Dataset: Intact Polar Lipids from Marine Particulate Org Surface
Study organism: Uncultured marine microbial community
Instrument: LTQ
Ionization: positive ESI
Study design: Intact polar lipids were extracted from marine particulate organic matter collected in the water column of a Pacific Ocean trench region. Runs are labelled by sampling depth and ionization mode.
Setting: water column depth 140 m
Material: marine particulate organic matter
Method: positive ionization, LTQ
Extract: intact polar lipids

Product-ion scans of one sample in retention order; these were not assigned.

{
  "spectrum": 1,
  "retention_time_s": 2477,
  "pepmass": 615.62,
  "Mz": [480.8661, 606.8264, 377.6589, 399.7034, 584.9681, 472.3224, 562.9112, 385.1107, 598.3258, 333.7914, 221.0589, 177.0720, 356.3905, 243.1990, 359.0416, 265.1122, 597.5260, 357.1450],
  "I": [100, 47, 22, 21, 21, 19, 18, 12, 11, 10, 9, 8, 8, 8, 7, 7, 7, 7]
}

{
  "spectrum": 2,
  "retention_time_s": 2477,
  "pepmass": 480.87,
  "Mz": [472.2206, 221.2204, 243.0382, 265.0114, 199.1074, 397.2004, 176.9372, 309.0378, 436.7768, 274.2104, 428.0346, 458.6696, 353.0736, 459.3462, 239.2158, 463.2715, 133.0810, 265.7299],
  "I": [100, 21, 12, 11, 10, 9, 9, 9, 9, 7, 6, 6, 5, 5, 3, 3, 3, 2]
}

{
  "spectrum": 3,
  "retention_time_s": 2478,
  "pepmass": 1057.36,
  "Mz": [1011.4995, 1013.3595, 617.1532, 573.1841, 547.4397, 334.7697, 441.3790, 645.2651, 399.2578, 308.8560, 689.5279, 593.3289, 775.4990, 513.2270, 661.2411, 1039.0973, 642.9492, 531.6918],
  "I": [100, 73, 53, 38, 34, 33, 33, 30, 29, 28, 27, 26, 24, 24, 24, 23, 22, 21]
}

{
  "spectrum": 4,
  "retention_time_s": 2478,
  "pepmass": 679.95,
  "Mz": [661.3405, 565.1927, 662.2803, 627.0226, 663.3378, 669.8176, 600.3865, 664.4979, 619.4423, 441.2462, 623.2460, 635.3926, 590.5898, 589.5349, 660.3466, 543.2333, 415.3501, 647.9697],
  "I": [100, 42, 40, 34, 32, 22, 22, 20, 19, 19, 16, 16, 16, 15, 13, 13, 13, 12]
}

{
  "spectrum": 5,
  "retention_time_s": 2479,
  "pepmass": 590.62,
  "Mz": [518.9343, 581.8213, 352.8273, 330.7668, 396.7190, 291.2404, 374.7514, 221.1419, 537.7759, 317.3647, 559.9910, 573.1888, 309.2105, 243.0680, 265.0563, 335.1658, 177.1156, 564.3995],
  "I": [100, 46, 15, 11, 9, 9, 8, 8, 8, 7, 7, 6, 4, 4, 4, 3, 3, 3]
}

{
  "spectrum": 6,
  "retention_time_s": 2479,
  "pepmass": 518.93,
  "Mz": [496.7319, 209.0721, 221.0907, 311.6647, 165.0604, 265.0562, 429.1394, 176.9568, 290.2590, 273.7424, 510.3070, 315.1258, 385.0917, 243.1103, 309.3442, 252.9388, 199.1291, 376.3476],
  "I": [100, 65, 53, 52, 51, 48, 42, 25, 24, 22, 20, 19, 18, 16, 15, 14, 13, 13]
}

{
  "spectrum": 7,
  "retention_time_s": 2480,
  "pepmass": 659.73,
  "Mz": [524.8478, 606.9347, 377.7090, 355.7052, 221.0616, 273.7616, 399.7155, 385.1096, 333.7277, 421.6779, 642.4803, 341.1582, 628.7355, 265.0045, 650.8773, 516.4656, 317.7585, 309.0866],
  "I": [100, 23, 23, 22, 21, 20, 19, 17, 15, 15, 15, 15, 14, 14, 13, 12, 12, 10]
}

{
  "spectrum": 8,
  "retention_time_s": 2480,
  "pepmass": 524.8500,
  "Mz": [516.2330, 221.0313, 177.0324, 265.1061, 516.9692, 207.7751, 481.5094, 243.1647, 480.7558, 459.2132, 494.4319, 502.7415, 463.0632, 308.9032, 353.0982, 199.0045, 441.5012, 428.3698],
  "I": [100, 63, 62, 48, 46, 39, 38, 37, 37, 34, 31, 30, 27, 19, 16, 16, 16, 14]
}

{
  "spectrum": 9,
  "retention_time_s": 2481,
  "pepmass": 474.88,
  "Mz": [165.0949, 221.0787, 452.8575, 311.6878, 243.1727, 177.0770, 199.0827, 209.1720, 430.4746, 290.2717, 132.9827, 429.0716, 385.1628, 265.0803, 273.7872, 396.8993, 309.1198, 353.1868],
  "I": [100, 93, 84, 74, 72, 62, 59, 45, 44, 38, 37, 33, 32, 30, 29, 24, 22, 22]
}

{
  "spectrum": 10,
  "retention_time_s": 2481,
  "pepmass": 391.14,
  "Mz": [148.9071, 278.9583, 166.9684, 260.8150, 113.0227, 372.0034, 260.1635],
  "I": [100, 40, 28, 10, 8, 5, 3]
}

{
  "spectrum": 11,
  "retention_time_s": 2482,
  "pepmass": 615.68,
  "Mz": [480.8834, 606.8486, 355.7845, 598.1202, 563.0053, 472.2732, 333.7872, 385.1411, 421.8133, 220.9824, 341.1437, 265.1614, 598.8441, 585.4451, 177.1295, 584.8268, 481.8194, 591.4051],
  "I": [100, 72, 26, 21, 21, 16, 15, 15, 14, 13, 12, 12, 11, 9, 9, 9, 8, 7]
}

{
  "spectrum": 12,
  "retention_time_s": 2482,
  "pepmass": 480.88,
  "Mz": [472.3586, 436.7889, 243.1467, 177.0827, 221.1030, 199.0850, 458.9694, 229.7734, 265.3313, 450.8502, 450.2228, 309.0751, 238.9815, 287.1362, 428.5018, 353.0078, 263.1039, 353.9339],
  "I": [100, 21, 21, 21, 17, 15, 13, 13, 9, 8, 7, 6, 5, 5, 5, 4, 3, 3]
}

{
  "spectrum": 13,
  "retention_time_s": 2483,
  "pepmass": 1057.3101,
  "Mz": [1039.5361, 513.2635, 969.5063, 334.9960, 733.6661, 298.9700, 1034.5613, 317.3516, 291.3090, 557.5530, 819.1584, 397.2533, 1013.4636, 377.3994, 1026.5627, 570.2437, 485.0320, 309.0207],
  "I": [100, 87, 68, 65, 57, 53, 45, 43, 40, 39, 39, 39, 38, 34, 34, 30, 30, 28]
}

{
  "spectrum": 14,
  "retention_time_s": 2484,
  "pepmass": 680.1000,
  "Mz": [661.2986, 662.4343, 623.3142, 542.8760, 663.4285, 626.9207, 565.0296, 567.0242, 485.0038, 486.9890, 624.2619, 618.4048, 635.5372, 587.2310, 656.7161, 669.8469, 670.9832, 566.1509],
  "I": [100, 26, 24, 20, 20, 16, 15, 14, 10, 8, 8, 8, 8, 7, 7, 7, 6, 6]
}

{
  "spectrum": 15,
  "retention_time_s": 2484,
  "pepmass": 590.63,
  "Mz": [518.9205, 581.7487, 352.7401, 396.8185, 291.2479, 559.9834, 538.0208, 374.6882, 221.1580, 573.9298, 519.9951, 308.8700, 177.0865, 474.9450, 335.2075, 573.1911, 414.2592, 331.2550],
  "I": [100, 65, 16, 10, 10, 9, 9, 9, 7, 7, 6, 6, 5, 4, 4, 3, 3, 3]
}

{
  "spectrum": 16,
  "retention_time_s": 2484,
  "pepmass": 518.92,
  "Mz": [221.0386, 209.1553, 265.2336, 475.1019, 177.1673, 165.1125, 199.1013, 333.6627, 428.9848, 473.2059, 243.0027, 332.2241, 496.8119, 466.3468, 312.2554, 309.1347, 353.1889, 386.3062],
  "I": [100, 65, 65, 64, 52, 45, 41, 38, 31, 28, 28, 27, 27, 26, 21, 21, 21, 20]
}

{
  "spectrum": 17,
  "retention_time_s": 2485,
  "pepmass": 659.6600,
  "Mz": [524.7402, 525.3914, 377.6775, 221.0237, 385.1391, 642.5248, 629.0367, 606.8445, 265.0186, 516.1144, 341.3439, 516.9496, 333.7164, 641.6680, 650.6888, 353.0645, 443.7065, 356.3582],
  "I": [100, 50, 36, 35, 32, 31, 31, 29, 24, 23, 19, 18, 17, 16, 15, 15, 15, 14]
}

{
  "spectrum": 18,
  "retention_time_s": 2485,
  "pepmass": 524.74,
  "Mz": [220.9457, 177.1090, 516.3611, 243.2424, 480.9669, 472.3770, 317.9034, 250.7232, 494.3383, 353.0753, 239.1005, 282.1696, 283.3497, 308.9325, 265.0127, 331.0396, 195.0418, 154.9782],
  "I": [100, 59, 59, 51, 35, 30, 25, 25, 23, 23, 19, 18, 16, 16, 15, 14, 13, 12]
}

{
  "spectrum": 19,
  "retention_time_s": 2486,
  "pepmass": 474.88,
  "Mz": [165.1260, 251.7280, 220.9763, 209.1099, 176.9965, 452.8497, 243.1065, 265.1213, 430.6992, 429.0648, 199.0744, 353.0469, 133.1063, 309.0927, 299.3021, 459.2240, 235.1110, 429.9210],
  "I": [100, 90, 71, 68, 64, 61, 57, 54, 54, 48, 42, 30, 25, 24, 19, 14, 14, 14]
}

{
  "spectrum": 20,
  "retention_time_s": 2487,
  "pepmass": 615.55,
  "Mz": [480.8861, 606.8209, 355.7704, 598.4471, 563.0031, 585.1819, 399.7207, 385.1295, 221.1038, 472.1830, 265.1192, 341.2517, 177.0968, 317.6571, 243.0995, 472.8340, 309.0309, 564.1921],
  "I": [100, 43, 31, 21, 20, 20, 19, 15, 14, 12, 11, 11, 9, 8, 7, 7, 6, 6]
}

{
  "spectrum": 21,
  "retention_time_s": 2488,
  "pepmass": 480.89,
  "Mz": [472.2133, 221.1982, 428.4335, 472.8700, 243.0185, 264.8864, 458.8997, 176.9845, 436.7946, 199.0685, 450.4006, 397.1275, 283.1307, 243.7378, 133.0877, 309.0330, 374.7173, 354.1449],
  "I": [100, 20, 18, 18, 17, 12, 11, 9, 9, 8, 8, 4, 4, 4, 3, 3, 3, 3]
}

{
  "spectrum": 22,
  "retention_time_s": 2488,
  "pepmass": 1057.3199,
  "Mz": [529.1991, 1043.4636, 441.1544, 705.1154, 573.0088, 749.3597, 709.6470, 925.3071, 851.2489, 1030.2893, 994.8479, 1024.1147, 333.2778, 397.0917, 535.2975, 617.2855, 1013.4088, 291.2089],
  "I": [100, 71, 58, 50, 48, 46, 43, 43, 43, 40, 38, 38, 36, 36, 30, 30, 29, 25]
}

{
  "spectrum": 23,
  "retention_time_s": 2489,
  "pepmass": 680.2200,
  "Mz": [663.3755, 661.1744, 662.2037, 565.2331, 632.8471, 622.7670, 626.9971, 635.2718, 624.5725, 617.0602, 542.8723, 623.4823, 652.3146, 670.2394, 605.0585, 585.0999, 625.5114, 619.0009],
  "I": [100, 100, 60, 39, 34, 31, 31, 28, 21, 21, 20, 20, 19, 19, 19, 18, 18, 18]
}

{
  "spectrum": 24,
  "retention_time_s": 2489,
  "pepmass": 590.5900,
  "Mz": [518.7558, 581.7745, 519.3873, 352.8225, 291.3047, 330.7907, 537.8083, 573.2974, 317.3955, 221.1804, 559.8251, 335.2363, 582.6131, 564.2436, 309.1671, 510.4578, 265.1252, 339.6971],
  "I": [100, 70, 47, 20, 16, 13, 12, 10, 10, 9, 9, 6, 6, 5, 5, 5, 4, 4]
}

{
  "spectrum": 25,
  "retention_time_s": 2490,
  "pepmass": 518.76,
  "Mz": [165.0885, 221.1100, 243.1223, 496.9102, 474.7282, 429.0947, 177.0826, 385.1272, 199.2009, 315.2525, 209.1638, 376.0895, 353.2330, 397.2780, 193.1384, 259.7771, 190.9813, 465.8490],
  "I": [100, 75, 72, 54, 53, 47, 38, 35, 30, 28, 28, 25, 24, 23, 21, 20, 19, 18]
}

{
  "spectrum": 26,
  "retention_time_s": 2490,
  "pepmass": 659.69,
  "Mz": [524.7338, 525.3372, 628.9008, 642.3686, 516.2949, 220.9858, 341.1516, 385.1296, 399.6868, 606.7319, 295.8264, 333.7518, 650.7062, 597.7448, 378.3303, 265.1787, 607.4465, 641.5976],
  "I": [100, 35, 35, 27, 25, 24, 22, 22, 21, 21, 17, 17, 12, 12, 12, 12, 12, 12]
}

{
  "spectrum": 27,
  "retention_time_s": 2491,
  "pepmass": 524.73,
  "Mz": [516.3047, 221.1449, 251.7607, 352.8947, 265.1049, 507.3238, 503.0626, 309.1641, 384.4425, 177.0431, 395.1230, 449.5294, 494.6523, 441.0785, 274.1821, 397.1735, 251.0320, 480.8585],
  "I": [100, 84, 43, 36, 33, 27, 23, 23, 23, 23, 22, 21, 21, 21, 20, 18, 16, 15]
}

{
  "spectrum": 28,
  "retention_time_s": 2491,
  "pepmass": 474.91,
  "Mz": [267.7103, 209.1054, 243.1136, 220.9884, 165.0780, 353.0866, 229.7887, 264.9723, 177.1611, 452.7741, 199.1310, 385.2574, 397.2835, 429.3010, 133.0842, 341.1553, 456.7653, 175.1195],
  "I": [100, 54, 54, 53, 50, 34, 33, 32, 30, 28, 24, 24, 19, 18, 18, 12, 11, 11]
}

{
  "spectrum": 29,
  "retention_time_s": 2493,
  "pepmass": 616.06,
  "Mz": [606.8969, 480.7057, 481.3660, 377.8344, 355.8760, 563.0869, 598.5829, 472.0142, 399.7206, 221.1584, 585.1189, 421.6934, 341.1077, 385.1779, 265.0744, 333.7116, 199.1781, 564.2734],
  "I": [100, 36, 25, 17, 17, 11, 10, 10, 10, 9, 9, 9, 8, 6, 5, 4, 4, 4]
}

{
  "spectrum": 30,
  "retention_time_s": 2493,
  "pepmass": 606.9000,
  "Mz": [480.7615, 221.1474, 472.2486, 355.7578, 385.1080, 243.1108, 584.8173, 399.4619, 177.1675, 265.2560, 562.8167, 333.6823, 353.1906, 341.3007, 199.1087, 273.2566, 297.2394, 397.0848],
  "I": [100, 43, 40, 31, 25, 25, 24, 22, 20, 18, 17, 16, 16, 15, 14, 14, 10, 10]
}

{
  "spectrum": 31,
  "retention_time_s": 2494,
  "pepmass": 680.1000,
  "Mz": [661.1418, 623.2120, 565.1680, 567.0989, 627.0220, 661.9937, 662.7188, 663.3826, 600.4161, 624.0971, 353.1105, 542.8793, 637.5753, 636.6391, 566.1459, 618.9375, 648.2538, 587.1537],
  "I": [100, 38, 38, 28, 26, 25, 24, 24, 15, 15, 14, 14, 14, 13, 13, 12, 12, 11]
}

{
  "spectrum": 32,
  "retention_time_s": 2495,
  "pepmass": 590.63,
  "Mz": [518.7399, 581.9221, 519.4536, 352.8877, 396.8120, 374.7081, 537.9616, 330.7584, 291.2165, 559.8891, 221.1329, 317.2888, 308.8211, 573.3354, 440.7612, 335.0880, 177.0286, 265.0512],
  "I": [100, 69, 42, 19, 14, 14, 12, 12, 12, 11, 11, 11, 10, 9, 6, 6, 5, 5]
}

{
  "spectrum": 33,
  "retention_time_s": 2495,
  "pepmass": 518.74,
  "Mz": [289.6842, 221.0051, 474.5805, 165.1917, 243.1422, 209.0495, 496.7971, 177.1486, 428.9551, 385.1247, 309.1213, 473.2484, 235.0410, 340.9296, 199.2340, 296.9794, 334.1731, 332.1766],
  "I": [100, 84, 66, 65, 63, 52, 47, 44, 42, 36, 35, 33, 31, 30, 29, 27, 22, 22]
}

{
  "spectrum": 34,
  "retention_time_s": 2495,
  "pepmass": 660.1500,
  "Mz": [524.9448, 650.8409, 377.6887, 221.1076, 355.8819, 385.2108, 642.2792, 606.7037, 341.2073, 516.2615, 628.9200, 265.1763, 643.0618, 607.4512, 353.2932, 243.0809, 509.7083, 508.3793],
  "I": [100, 62, 27, 26, 25, 24, 20, 17, 14, 14, 13, 13, 9, 9, 9, 9, 7, 7]
}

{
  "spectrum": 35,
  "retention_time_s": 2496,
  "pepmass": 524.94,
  "Mz": [516.2344, 221.2135, 494.4350, 242.9322, 472.0624, 396.9366, 473.0742, 177.0897, 419.0257, 222.0147, 374.8335, 199.1312, 353.1523, 265.0978, 308.6713, 516.9316, 462.9776, 451.9522],
  "I": [100, 51, 45, 43, 34, 33, 30, 29, 27, 26, 20, 20, 18, 18, 17, 16, 14, 14]
}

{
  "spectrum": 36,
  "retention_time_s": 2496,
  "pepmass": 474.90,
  "Mz": [220.9632, 177.1497, 430.9538, 209.0423, 289.6812, 165.0740, 243.0293, 311.7318, 265.0235, 199.1223, 452.8640, 273.7468, 268.1856, 265.7153, 385.2255, 353.1669, 429.1383, 132.9962],
  "I": [100, 51, 48, 48, 37, 36, 36, 32, 31, 29, 29, 23, 18, 15, 15, 15, 12, 12]
}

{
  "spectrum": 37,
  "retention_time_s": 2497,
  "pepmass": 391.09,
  "Mz": [148.9640, 278.9895, 166.9460, 113.0137, 371.9586],
  "I": [100, 37, 26, 7, 4]
}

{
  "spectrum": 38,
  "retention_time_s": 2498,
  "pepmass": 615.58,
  "Mz": [480.8987, 606.7817, 377.6887, 273.7856, 472.4415, 385.0596, 562.9512, 221.0916, 599.0508, 333.6984, 421.7118, 341.1501, 584.7709, 265.0664, 356.3247, 598.2375, 243.0914, 378.3548],
  "I": [100, 48, 21, 21, 20, 17, 15, 15, 11, 11, 11, 11, 10, 9, 9, 8, 8, 7]
}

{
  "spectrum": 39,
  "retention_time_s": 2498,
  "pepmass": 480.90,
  "Mz": [472.2659, 243.1058, 264.9595, 177.1893, 199.1432, 428.4788, 309.1215, 450.1972, 458.4602, 221.0395, 353.1553, 427.6747, 436.7731, 418.7325, 133.0311, 450.8279, 295.9939, 154.9782],
  "I": [100, 20, 15, 13, 11, 10, 9, 9, 9, 9, 7, 7, 6, 5, 5, 5, 4, 3]
}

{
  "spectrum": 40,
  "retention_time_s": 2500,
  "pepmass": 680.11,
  "Mz": [661.4864, 565.1592, 663.5134, 662.4402, 623.1832, 643.1154, 660.7850, 635.0051, 632.9434, 566.0703, 547.2170, 618.7833, 625.0951, 610.9340, 534.8600, 626.7568, 624.2625, 638.2841],
  "I": [100, 82, 59, 58, 50, 41, 31, 30, 29, 26, 23, 23, 22, 21, 20, 19, 18, 18]
}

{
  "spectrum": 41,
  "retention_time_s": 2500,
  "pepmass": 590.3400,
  "Mz": [518.9107, 581.7025, 352.8396, 330.7084, 291.1879, 559.8000, 317.3759, 396.8458, 374.9142, 221.1528, 335.1432, 573.1983, 537.7611, 496.9131, 308.6905, 520.2858, 177.1057, 199.2383],
  "I": [100, 23, 13, 11, 10, 7, 7, 7, 7, 6, 5, 5, 5, 4, 4, 3, 3, 3]
}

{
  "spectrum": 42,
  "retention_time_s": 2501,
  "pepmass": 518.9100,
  "Mz": [221.1413, 165.1535, 265.1032, 177.0706, 474.9220, 199.1412, 209.1204, 333.6927, 496.7166, 243.1939, 429.1716, 353.0721, 295.7908, 473.1171, 309.0942, 385.2130, 343.2188, 253.0214],
  "I": [100, 79, 76, 58, 55, 48, 45, 45, 38, 32, 28, 28, 26, 23, 22, 21, 19, 19]
}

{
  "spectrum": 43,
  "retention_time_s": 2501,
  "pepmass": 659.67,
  "Mz": [524.9523, 355.8523, 377.7422, 221.0908, 399.7012, 516.5034, 629.0067, 642.5007, 385.1531, 606.7140, 341.1394, 295.7231, 641.6200, 242.9906, 605.1071, 525.8952, 265.0645, 607.3643],
  "I": [100, 27, 26, 26, 22, 20, 20, 19, 19, 19, 16, 16, 14, 13, 12, 11, 11, 10]
}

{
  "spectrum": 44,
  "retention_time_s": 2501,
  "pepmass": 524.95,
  "Mz": [516.1582, 229.7833, 221.2356, 177.1330, 503.5048, 502.8669, 317.7396, 463.0241, 472.2326, 265.0758, 494.9150, 480.9760, 198.9630, 154.9836, 458.7250, 309.1420, 428.2544, 360.8605],
  "I": [100, 83, 74, 52, 49, 41, 40, 36, 35, 32, 30, 25, 25, 24, 23, 23, 21, 20]
}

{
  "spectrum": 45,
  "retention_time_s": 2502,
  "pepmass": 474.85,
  "Mz": [165.0841, 221.0224, 177.0797, 243.1197, 209.0818, 198.9969, 452.7522, 430.6516, 466.0156, 309.1714, 429.0262, 385.2067, 265.0880, 133.0115, 235.2659, 287.1681, 290.2225, 299.1553],
  "I": [100, 88, 66, 60, 51, 51, 48, 47, 35, 29, 28, 26, 23, 22, 17, 17, 17, 17]
}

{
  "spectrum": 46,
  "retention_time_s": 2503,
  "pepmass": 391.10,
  "Mz": [148.9491, 278.9739, 166.9725, 112.9229, 371.9794],
  "I": [100, 37, 25, 8, 5]
}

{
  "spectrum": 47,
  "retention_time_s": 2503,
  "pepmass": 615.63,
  "Mz": [480.9217, 606.8557, 355.7410, 377.8451, 598.3346, 562.8955, 472.3441, 221.0794, 584.7784, 385.0649, 341.2621, 421.4980, 265.0298, 356.9061, 591.2780, 199.1064, 177.0961, 465.7698],
  "I": [100, 67, 27, 25, 20, 19, 17, 16, 15, 15, 9, 8, 7, 7, 7, 6, 6, 6]
}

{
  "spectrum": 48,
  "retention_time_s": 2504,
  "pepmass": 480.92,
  "Mz": [472.1821, 243.3000, 207.7556, 428.2238, 221.0424, 472.8514, 177.1454, 450.1945, 239.2093, 436.7779, 295.7217, 419.0229, 133.0583, 287.1872, 309.1672, 353.1582, 458.8412, 265.1653],
  "I": [100, 18, 17, 15, 14, 13, 13, 10, 6, 6, 6, 5, 5, 5, 5, 5, 5, 4]
}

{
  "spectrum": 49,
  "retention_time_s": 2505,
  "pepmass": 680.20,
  "Mz": [663.3422, 661.2650, 565.0551, 626.9305, 633.8472, 662.3000, 486.8723, 632.8987, 671.0789, 623.1055, 618.7429, 590.4636, 645.1731, 511.3135, 643.5358, 475.9985, 664.0580, 505.5294],
  "I": [100, 15, 14, 11, 8, 7, 6, 6, 6, 5, 5, 4, 4, 4, 4, 3, 3, 3]
}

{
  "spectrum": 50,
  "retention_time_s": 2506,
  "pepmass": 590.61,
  "Mz": [518.7182, 519.3392, 581.7255, 559.9599, 374.7450, 537.9380, 330.8043, 291.2144, 353.2667, 573.3676, 308.8850, 335.1676, 221.0664, 582.4638, 177.0294, 295.8047, 564.2269, 397.2671],
  "I": [100, 76, 69, 17, 16, 15, 15, 13, 11, 10, 10, 10, 9, 8, 7, 7, 5, 5]
}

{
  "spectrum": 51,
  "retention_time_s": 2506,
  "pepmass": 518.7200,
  "Mz": [221.1359, 165.0699, 209.0191, 474.4907, 428.9399, 317.7298, 243.0423, 333.8621, 265.1181, 353.1404, 176.9509, 199.0179, 246.0323, 268.1935, 496.7844, 497.4503, 383.8319, 472.9946],
  "I": [100, 55, 46, 38, 32, 31, 31, 31, 29, 28, 28, 26, 22, 19, 17, 16, 16, 16]
}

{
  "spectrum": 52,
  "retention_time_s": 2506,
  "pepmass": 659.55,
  "Mz": [524.8978, 642.4976, 377.7843, 606.8497, 399.7396, 385.1970, 221.1658, 628.8992, 341.2231, 516.3035, 309.0040, 264.9640, 650.9218, 243.1524, 199.1085, 635.4235, 641.6602, 480.8506],
  "I": [100, 27, 25, 24, 23, 19, 18, 18, 17, 17, 15, 14, 11, 11, 10, 10, 10, 10]
}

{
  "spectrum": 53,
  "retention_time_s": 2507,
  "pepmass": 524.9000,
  "Mz": [516.3350, 221.0687, 243.1306, 481.0918, 265.0864, 503.3266, 397.3390, 406.1963, 309.0595, 273.3017, 287.2844, 459.1181, 177.0850, 495.0212, 420.8484, 487.3333, 472.1581, 250.7682],
  "I": [100, 42, 41, 29, 26, 21, 19, 16, 16, 13, 12, 10, 9, 5, 5, 5, 4, 4]
}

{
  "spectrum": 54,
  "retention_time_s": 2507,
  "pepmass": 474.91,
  "Mz": [221.0779, 165.0723, 430.6797, 209.1527, 243.0123, 265.0951, 428.9879, 353.1184, 466.1127, 177.1073, 259.0512, 308.8944, 452.7386, 453.3534, 431.3866, 332.0861, 375.1478, 290.1115],
  "I": [100, 64, 55, 43, 36, 32, 32, 30, 29, 26, 25, 23, 21, 20, 20, 17, 16, 14]
}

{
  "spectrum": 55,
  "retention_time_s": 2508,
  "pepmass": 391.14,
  "Mz": [148.9576, 279.0034, 166.9070, 260.8219, 113.0255, 260.0071, 372.0520],
  "I": [100, 36, 26, 8, 6, 5, 5]
}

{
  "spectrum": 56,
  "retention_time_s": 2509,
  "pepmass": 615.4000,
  "Mz": [480.8747, 606.8521, 355.6851, 377.9124, 472.2153, 562.8617, 598.4630, 585.0662, 221.1436, 399.6866, 385.1318, 243.1136, 177.0376, 341.2667, 591.3106, 597.7224, 353.1748, 265.0132],
  "I": [100, 31, 30, 26, 22, 18, 18, 17, 15, 15, 13, 10, 9, 7, 7, 7, 6, 6]
}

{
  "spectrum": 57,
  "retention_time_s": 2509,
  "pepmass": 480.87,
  "Mz": [472.1375, 221.1449, 243.1649, 472.7625, 458.6952, 177.0628, 428.2668, 436.7520, 199.1551, 265.0363, 450.4096, 353.1436, 286.9247, 459.3472, 396.8946, 133.0742, 272.7048, 406.7085],
  "I": [100, 66, 27, 22, 22, 21, 17, 16, 15, 15, 10, 8, 6, 6, 4, 4, 4, 4]
}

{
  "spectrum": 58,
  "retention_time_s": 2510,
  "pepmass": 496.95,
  "Mz": [221.0716, 165.0899, 453.0012, 474.5776, 209.0620, 243.1829, 353.1487, 311.6706, 176.9493, 475.3643, 235.0056, 429.2459, 199.0751, 230.2114, 332.2045, 271.2026, 355.6607, 173.0560],
  "I": [100, 70, 59, 44, 42, 39, 36, 35, 35, 25, 24, 23, 22, 20, 20, 19, 19, 17]
}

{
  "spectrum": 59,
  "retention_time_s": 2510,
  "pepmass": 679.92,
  "Mz": [661.3621, 662.2631, 565.1964, 648.6532, 623.2900, 660.6362, 567.2047, 663.1415, 585.1292, 632.7129, 484.9117, 669.5881, 644.5389, 573.9219, 642.5793, 470.4595, 610.7482, 637.1656],
  "I": [100, 56, 33, 28, 27, 23, 20, 16, 16, 15, 13, 13, 13, 13, 13, 12, 12, 12]
}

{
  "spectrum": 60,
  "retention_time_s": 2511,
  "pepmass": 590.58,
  "Mz": [518.9085, 581.8080, 352.7947, 317.3450, 330.7408, 537.9283, 291.2700, 221.0388, 559.7770, 177.0570, 520.0649, 334.8879, 573.6392, 243.1709, 418.7370, 496.7169, 309.2344, 564.2593],
  "I": [100, 45, 15, 9, 9, 8, 6, 6, 5, 5, 5, 5, 4, 3, 3, 3, 3, 3]
}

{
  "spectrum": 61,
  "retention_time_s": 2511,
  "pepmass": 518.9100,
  "Mz": [221.0190, 164.9450, 474.9482, 209.0407, 243.0757, 177.1265, 496.8208, 265.1597, 377.7104, 384.9945, 290.2402, 297.0947, 268.1519, 428.9380, 238.9850, 154.9452, 473.0316, 193.2211],
  "I": [100, 54, 47, 43, 43, 42, 35, 35, 33, 33, 29, 26, 26, 23, 17, 17, 13, 12]
}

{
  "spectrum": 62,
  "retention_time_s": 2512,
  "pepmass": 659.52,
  "Mz": [524.7067, 642.4994, 629.0039, 355.7166, 525.3497, 606.9426, 399.7018, 377.6590, 221.0439, 385.1660, 273.7110, 516.0170, 341.0789, 199.2146, 641.4603, 502.7584, 308.9682, 353.0925],
  "I": [100, 41, 39, 39, 38, 35, 34, 33, 31, 30, 30, 25, 18, 17, 17, 14, 13, 13]
}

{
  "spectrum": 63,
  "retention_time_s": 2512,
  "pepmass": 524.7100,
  "Mz": [516.2191, 221.0446, 502.7954, 243.1926, 199.1754, 177.1093, 264.9819, 494.1195, 361.4255, 353.0647, 252.1763, 472.9025, 317.3466, 480.7052, 397.1636, 415.1994, 472.1693, 309.0026],
  "I": [100, 88, 79, 66, 35, 27, 25, 22, 20, 20, 18, 16, 16, 14, 14, 11, 10, 9]
}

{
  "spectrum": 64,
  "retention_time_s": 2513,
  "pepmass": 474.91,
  "Mz": [267.7579, 289.8198, 221.1048, 199.0924, 165.0017, 243.1076, 209.1121, 176.9849, 428.9975, 453.4033, 452.6908, 309.1780, 133.1150, 353.1584, 253.0415, 385.2869, 375.3131, 265.0954],
  "I": [100, 87, 69, 59, 58, 56, 49, 42, 27, 26, 25, 23, 21, 19, 19, 16, 16, 16]
}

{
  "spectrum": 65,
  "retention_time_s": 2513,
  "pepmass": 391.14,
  "Mz": [148.9420, 279.0242, 166.9718, 112.9722, 371.9295],
  "I": [100, 36, 28, 7, 3]
}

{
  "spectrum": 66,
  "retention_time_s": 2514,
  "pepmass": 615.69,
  "Mz": [480.8834, 606.8445, 355.8176, 585.0085, 221.0820, 377.7300, 598.0383, 472.1036, 385.1237, 562.7695, 341.1221, 265.0737, 563.6577, 598.8016, 472.8177, 199.2476, 317.6757, 357.0179],
  "I": [100, 55, 23, 20, 17, 14, 14, 12, 12, 11, 10, 9, 8, 7, 7, 6, 6, 6]
}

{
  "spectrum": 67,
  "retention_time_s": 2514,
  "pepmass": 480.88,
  "Mz": [472.2223, 472.8366, 264.9566, 450.3699, 221.1267, 199.1905, 427.8963, 353.0984, 243.0817, 463.5603, 436.9944, 286.9579, 309.0099, 177.1525, 429.1103, 458.6961, 155.1363, 325.1243],
  "I": [100, 31, 26, 21, 20, 20, 18, 16, 16, 12, 10, 9, 8, 8, 8, 7, 7, 6]
}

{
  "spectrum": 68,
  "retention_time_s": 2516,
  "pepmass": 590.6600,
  "Mz": [518.7061, 581.7717, 519.3422, 352.7651, 330.7424, 559.9125, 291.1533, 396.9057, 573.3637, 537.9752, 317.3525, 221.1886, 335.1820, 528.9706, 265.1009, 440.8169, 572.4545, 177.0502],
  "I": [100, 82, 66, 21, 16, 15, 14, 13, 12, 12, 10, 8, 7, 6, 5, 5, 5, 5]
}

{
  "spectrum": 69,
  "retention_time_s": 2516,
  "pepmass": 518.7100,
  "Mz": [221.0529, 496.9508, 209.0929, 199.2372, 474.8849, 165.0664, 264.9500, 429.2144, 177.0270, 311.6947, 333.7209, 465.8849, 290.2961, 295.7233, 252.9510, 174.9795, 173.1060, 154.9359],
  "I": [100, 70, 63, 41, 40, 38, 36, 35, 34, 31, 23, 23, 23, 20, 18, 18, 16, 16]
}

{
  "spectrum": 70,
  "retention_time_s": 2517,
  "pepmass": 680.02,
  "Mz": [661.3113, 565.1597, 663.3480, 662.4371, 623.2830, 612.0032, 543.0385, 634.1858, 624.9666, 567.2153, 647.3319, 632.6750, 635.1436, 642.7498, 585.7961, 566.0997, 645.0192, 648.4112],
  "I": [100, 67, 36, 35, 33, 25, 21, 21, 20, 18, 16, 16, 15, 15, 15, 13, 13, 13]
}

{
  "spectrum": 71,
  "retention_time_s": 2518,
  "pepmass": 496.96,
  "Mz": [273.8727, 221.1454, 474.6697, 165.1260, 208.9955, 333.8788, 265.0626, 452.8183, 309.0027, 355.6626, 243.2334, 488.2172, 429.1629, 190.9069, 331.0667, 441.4876, 385.1423, 271.0791],
  "I": [100, 70, 58, 47, 40, 36, 30, 24, 23, 22, 22, 17, 17, 17, 16, 15, 14, 14]
}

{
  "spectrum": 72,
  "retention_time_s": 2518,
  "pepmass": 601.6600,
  "Mz": [592.8160, 480.8729, 341.7451, 363.7659, 584.4860, 571.0145, 318.3198, 357.1024, 221.0778, 385.6607, 583.5023, 313.1728, 548.7309, 304.1841, 472.4696, 177.1029, 265.1179, 317.6790],
  "I": [100, 94, 30, 27, 21, 16, 15, 15, 13, 13, 12, 12, 10, 10, 9, 8, 8, 7]
}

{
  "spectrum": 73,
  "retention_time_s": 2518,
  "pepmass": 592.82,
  "Mz": [480.7953, 199.0666, 319.6764, 472.3996, 220.8512, 570.8388, 353.0245, 265.2069, 481.4049, 357.2401, 176.9323, 428.2834, 385.3967, 313.1824, 311.2924, 579.3615, 495.5334, 294.7114],
  "I": [100, 81, 68, 65, 56, 56, 53, 42, 41, 41, 39, 39, 37, 33, 27, 27, 26, 25]
}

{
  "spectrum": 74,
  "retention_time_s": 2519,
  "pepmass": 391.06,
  "Mz": [148.9453, 279.0131, 166.9071, 113.0093, 372.0111],
  "I": [100, 38, 26, 7, 5]
}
